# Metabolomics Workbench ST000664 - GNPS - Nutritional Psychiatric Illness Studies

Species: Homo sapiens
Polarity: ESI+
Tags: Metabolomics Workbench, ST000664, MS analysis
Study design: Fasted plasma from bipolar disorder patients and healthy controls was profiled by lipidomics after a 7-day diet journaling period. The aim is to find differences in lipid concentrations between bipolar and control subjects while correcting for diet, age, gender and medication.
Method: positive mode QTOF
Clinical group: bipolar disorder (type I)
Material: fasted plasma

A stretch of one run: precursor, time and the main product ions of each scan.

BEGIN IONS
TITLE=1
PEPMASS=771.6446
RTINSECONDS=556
59.0639 7
114.0914 19
184.0709 13
195.0411 6
341.3103 26
352.2144 55
360.3561 6
369.3476 8
412.2583 9
431.2862 69
491.3107 12
497.3951 12
577.5699 20
611.8853 16
611.9149 8
612.8906 12
630.5243 11
640.6192 100
640.6635 8
689.5702 27
706.4614 26
709.5369 18
711.5476 67
711.5732 39
753.5414 21
753.6183 15
754.4768 9
754.6377 23
END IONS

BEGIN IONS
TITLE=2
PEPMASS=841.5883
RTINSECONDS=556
184.0753 5
217.0160 39
337.2335 4
382.3271 3
641.6349 5
647.5526 77
680.5841 3
680.6205 25
680.6558 5
681.6035 3
696.5876 5
696.5990 6
756.5756 5
776.5246 5
778.5750 6
779.5592 8
779.5923 33
779.6399 5
780.5846 7
781.5163 10
781.5861 100
783.5734 8
783.6017 7
794.5455 6
824.7485 14
838.8510 4
END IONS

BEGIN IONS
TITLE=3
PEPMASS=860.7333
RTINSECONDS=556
116.9687 1
184.0730 2
195.0351 14
196.0378 2
547.4578 3
547.4809 3
549.4725 1
549.4988 1
561.4492 5
563.4562 4
573.4825 5
575.5009 6
577.5065 1
587.4701 5
589.4811 2
601.4991 1
601.5242 2
603.5225 3
615.4936 2
666.6519 2
680.6125 4
696.5848 6
756.5745 3
756.6155 3
756.6400 2
843.7014 12
857.9695 1
860.7233 100
END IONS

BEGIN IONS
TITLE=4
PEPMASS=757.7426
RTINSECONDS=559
55.0568 1
83.0872 3
100.1131 41
337.2401 8
338.2430 4
355.2495 1
675.5817 21
697.5838 21
755.1488 1
755.3126 1
757.7415 100
END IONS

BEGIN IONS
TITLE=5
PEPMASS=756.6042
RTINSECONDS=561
100.1126 2
184.0741 1
337.2414 25
355.2561 4
397.2932 2
397.3033 1
416.3207 1
636.5394 1
696.5809 39
739.6296 2
756.6049 100
END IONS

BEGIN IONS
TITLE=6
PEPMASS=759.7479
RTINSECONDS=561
100.1126 27
101.1157 8
184.0736 93
185.0768 14
329.2498 4
337.2432 14
371.0526 4
372.0607 4
677.5990 17
696.5854 13
696.6154 4
697.5720 13
697.6008 4
699.5829 6
742.5065 4
757.1584 3
759.7504 100
END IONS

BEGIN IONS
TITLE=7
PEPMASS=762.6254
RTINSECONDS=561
184.0717 4
343.2560 2
463.3770 10
465.3875 28
467.4137 2
491.4126 13
517.4241 4
519.4376 5
545.4490 6
547.4748 7
573.4861 9
575.4997 2
601.5179 11
680.6186 100
702.5958 5
745.6444 4
END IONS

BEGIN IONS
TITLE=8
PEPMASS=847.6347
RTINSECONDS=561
116.9679 5
195.0359 100
573.4908 3
680.6139 7
787.6171 4
830.7303 3
847.6340 39
END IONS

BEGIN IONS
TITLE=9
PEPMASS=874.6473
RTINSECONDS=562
217.0187 47
575.5043 2
601.5099 3
680.6196 95
857.7334 3
874.6481 100
END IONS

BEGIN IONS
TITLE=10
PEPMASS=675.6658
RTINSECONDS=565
360.3517 17
640.6276 100
675.6617 6
END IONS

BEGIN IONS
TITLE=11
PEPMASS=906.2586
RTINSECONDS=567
59.0676 1
207.0327 2
221.0827 3
281.0491 5
295.1041 1
299.0575 1
341.0219 5
355.0737 15
359.0218 1
369.1226 1
400.9959 1
415.0384 2
429.0865 16
489.0610 1
503.0931 2
503.1093 2
589.4893 1
604.5222 1
606.5451 1
889.2292 2
889.2635 1
906.2555 100
END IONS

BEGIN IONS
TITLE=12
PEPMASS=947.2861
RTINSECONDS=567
59.0642 9
100.1140 1
359.3108 4
360.3307 2
474.2299 2
555.2872 1
569.3316 4
571.3367 4
572.3508 8
590.4920 1
626.4537 2
912.6462 3
947.2913 100
END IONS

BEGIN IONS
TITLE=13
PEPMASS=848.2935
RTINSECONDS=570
184.0733 5
195.0329 3
207.0343 3
221.0849 8
222.0809 2
282.0439 3
295.1075 5
295.1327 2
296.1143 4
297.1010 6
369.1196 7
371.1095 6
431.3964 3
445.1183 2
549.4847 4
551.5114 4
575.5074 4
577.5434 2
706.5338 3
723.3215 4
723.3594 3
744.4446 3
788.3919 4
788.5508 9
788.5800 6
802.6653 6
831.2784 12
848.2861 100
END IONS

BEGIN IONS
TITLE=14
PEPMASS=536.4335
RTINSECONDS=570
81.0692 4
105.0735 4
121.1023 5
145.1072 3
147.0709 17
147.1219 7
157.1047 14
171.1162 11
183.1194 13
195.0382 19
196.0458 4
197.1365 6
199.1545 8
249.1832 9
251.2012 11
281.0485 65
303.2211 15
324.9876 10
326.9688 8
341.0132 10
415.0226 6
415.0520 8
444.3910 15
503.1065 14
519.1061 6
519.1287 6
519.1559 9
536.4335 100
END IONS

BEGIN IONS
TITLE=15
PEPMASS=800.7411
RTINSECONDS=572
184.0717 4
184.0823 3
217.0184 11
218.0190 2
262.2550 2
264.2717 24
411.0373 4
411.0548 4
412.0491 8
413.0546 8
502.4951 16
503.4113 3
518.4894 2
518.5053 6
520.4950 8
520.5143 4
522.5049 3
522.5273 4
561.5168 3
599.4810 2
606.0867 4
607.0688 4
718.6076 5
782.5889 4
782.7397 100
783.0733 2
783.6517 5
800.7368 58
END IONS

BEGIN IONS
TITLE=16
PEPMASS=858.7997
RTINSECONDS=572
195.0368 3
313.2776 2
547.4712 77
549.4861 100
573.4879 4
575.5006 28
585.4591 3
587.4690 3
613.4814 3
823.6782 4
841.6904 39
END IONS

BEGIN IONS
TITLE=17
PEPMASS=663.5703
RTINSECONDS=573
135.1161 3
147.1147 3
161.1334 2
175.1458 2
179.1412 3
215.1743 2
217.2109 2
233.2270 2
243.2083 3
247.2386 2
277.2127 13
287.2771 2
293.2065 3
294.2053 2
294.2221 2
295.2234 17
369.3515 80
383.1472 2
439.1984 3
495.2713 15
551.3177 12
551.3495 2
607.3934 14
663.5615 100
END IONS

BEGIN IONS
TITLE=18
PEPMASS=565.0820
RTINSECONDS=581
116.9681 3
195.0357 26
268.9498 3
310.9964 4
329.0063 13
353.0430 3
371.0552 100
565.0825 9
END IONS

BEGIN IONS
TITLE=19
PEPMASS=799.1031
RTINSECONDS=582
217.0182 59
393.0367 4
411.0468 100
587.0590 5
605.0703 35
799.1055 19
END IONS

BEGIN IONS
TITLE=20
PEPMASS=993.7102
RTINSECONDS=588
116.9665 6
195.0358 100
847.6679 2
848.6713 5
942.7152 5
976.7568 4
976.7944 2
993.7130 98
END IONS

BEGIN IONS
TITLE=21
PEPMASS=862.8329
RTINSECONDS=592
88.0768 4
547.4700 6
549.4833 9
551.4955 5
553.5063 3
563.4670 5
575.5002 100
577.5179 5
603.5299 45
827.7130 2
844.8102 2
845.7254 10
END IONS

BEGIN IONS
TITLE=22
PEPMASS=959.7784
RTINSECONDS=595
59.0630 5
521.4583 1
797.6723 1
874.6972 11
874.7803 1
899.6701 15
900.6453 1
900.6740 1
901.7160 3
956.6855 2
959.7814 100
END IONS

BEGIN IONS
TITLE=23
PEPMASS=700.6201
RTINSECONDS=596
81.0714 5
133.1061 3
135.1140 3
145.0999 3
147.1131 3
157.1004 3
159.1157 6
163.1570 3
187.1451 4
189.1699 3
201.1656 3
239.1774 3
255.2123 9
275.2733 4
315.3056 3
367.3363 100
369.3499 19
385.3466 39
403.3546 26
430.2434 3
580.5373 24
602.5142 7
602.5341 13
665.5732 6
665.6019 6
665.6420 8
683.5517 6
700.6181 93
END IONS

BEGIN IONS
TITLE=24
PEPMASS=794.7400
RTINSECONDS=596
263.2378 3
493.4216 15
494.4278 33
495.4335 62
496.4425 86
497.4478 80
519.4395 22
520.4424 78
521.4476 100
522.4570 42
523.4626 49
524.4717 6
525.4789 6
547.4739 13
548.4740 61
549.4803 76
550.4904 18
551.4930 23
575.5007 13
576.5025 58
577.5095 91
578.5237 19
579.5237 31
604.5330 3
605.5402 9
759.6626 3
777.6838 9
792.1620 4
END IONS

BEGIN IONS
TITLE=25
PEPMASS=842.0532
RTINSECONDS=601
184.0743 20
233.2023 11
265.2733 7
313.2853 20
521.4752 12
542.4445 8
543.4352 12
545.4515 20
547.4630 20
552.4996 12
569.4607 18
571.4669 11
575.5103 66
576.5104 10
576.5444 10
577.4931 14
577.5229 12
578.5291 15
602.5242 11
603.5308 41
742.9753 12
743.0369 22
788.8909 100
824.0307 17
824.6912 17
824.7543 17
825.6735 15
839.0887 10
END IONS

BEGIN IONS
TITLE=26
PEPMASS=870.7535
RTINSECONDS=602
135.1176 2
237.2217 5
245.2267 4
261.2218 8
263.2372 12
311.2592 7
317.2483 3
319.2634 4
337.2740 8
339.2887 3
525.4664 3
543.4744 2
547.4713 3
571.4697 43
573.4833 100
574.4943 2
575.0552 7
575.4984 45
597.4854 24
599.4985 88
601.5129 17
617.5085 3
741.6089 2
755.6233 2
835.7152 17
853.7217 88
867.9612 8
870.7465 69
END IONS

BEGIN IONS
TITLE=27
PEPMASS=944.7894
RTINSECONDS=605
203.1793 6
269.2266 6
287.2356 5
293.2291 3
311.2361 5
313.2729 16
337.2733 3
597.4939 8
599.5027 80
623.4987 100
625.5214 22
645.5087 6
647.5077 8
649.5159 4
671.5023 26
875.7130 3
876.7130 7
909.8351 5
926.7343 5
926.8659 4
927.7421 27
927.7912 3
END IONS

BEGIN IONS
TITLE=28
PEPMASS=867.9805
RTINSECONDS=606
88.0751 9
549.4648 7
551.5004 21
552.5118 30
562.7874 17
563.7886 34
563.8199 10
564.8005 54
565.7980 16
570.5794 13
576.5237 13
577.5082 6
578.5149 56
579.5236 100
580.5286 89
593.5057 11
594.5020 19
594.5651 7
611.8675 20
611.8978 19
612.8812 33
613.8800 6
613.9046 13
623.5109 7
849.8128 13
850.7179 14
850.7739 24
865.4792 10
END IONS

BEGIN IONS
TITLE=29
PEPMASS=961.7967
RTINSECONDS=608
59.0632 8
549.4797 1
599.4998 1
876.6845 2
876.7175 4
901.6889 13
903.6865 1
903.7335 2
926.7928 1
958.7441 1
961.7966 100
END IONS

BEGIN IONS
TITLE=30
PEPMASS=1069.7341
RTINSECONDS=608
221.0850 5
295.1017 4
369.1198 3
370.1199 2
875.7070 100
1009.6511 2
1069.7433 13
END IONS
